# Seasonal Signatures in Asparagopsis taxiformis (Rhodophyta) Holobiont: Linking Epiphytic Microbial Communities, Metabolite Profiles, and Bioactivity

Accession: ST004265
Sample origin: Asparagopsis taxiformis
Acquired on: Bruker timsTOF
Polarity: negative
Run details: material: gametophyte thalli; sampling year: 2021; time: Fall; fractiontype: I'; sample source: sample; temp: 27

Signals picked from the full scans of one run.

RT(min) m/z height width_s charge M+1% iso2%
6.75 337.2058 1.6e4 6 1 17 -
6.75 601.2691 1.1e4 6 1 35 -
6.75 328.2496 8.2e3 6 - - -
6.75 549.3329 5.1e3 6 - - -
6.75 435.2534 4.5e3 6 - - -
6.75 295.2283 3.3e3 8 - - -
6.77 577.2690 9.2e3 8 1 35 -
6.79 553.2689 3.4e4 8 1 31 10
6.79 291.2000 8.2e3 12 - - -
6.79 263.1332 3.7e3 7 - - -
6.79 269.2124 3.3e3 24 - - -
6.81 529.2570 3.6e4 8 1 28 6
6.81 711.1913 1.6e4 7 1 32 -
6.81 395.2436 7.2e3 7 - - -
6.81 767.4068 5.6e3 6 - - -
6.81 551.2390 3.7e3 10 - - -
6.81 378.2322 3.2e3 11 - - -
6.84 429.2969 1.2e4 7 1 24 -
6.84 269.1333 1.2e4 7 2 33 -
6.84 479.2416 7.9e3 6 - - -
6.84 619.2886 5.2e3 8 - - -
6.84 687.1800 4.6e3 15 - - -
6.86 349.1023 1.1e4 7 2 33 -
6.88 541.2706 8.9e3 6 - - -
6.88 594.9640 5.9e3 7 - - -
6.88 639.1801 4.9e3 8 - - -
6.93 270.1407 8.8e4 7 2 31 -
6.93 271.1404 1.1e4 7 2 25 -
6.93 541.2869 1.0e4 6 1 30 -
6.93 563.2694 8.8e3 7 1 31 -
6.93 719.2752 4.7e3 8 - - -
6.93 433.2601 3.4e3 8 - - -
6.93 469.2571 3.1e3 8 - - -
6.95 311.1689 5.0e4 10 1 19 6
6.95 342.2652 8.5e3 9 1 23 -
6.95 449.2691 8.0e3 7 - - -
6.95 579.2848 4.3e3 6 - - -
6.98 351.2214 5.1e4 9 1 20 6
6.98 571.2890 8.1e3 7 1 31 -
6.98 603.2843 3.3e3 6 - - -
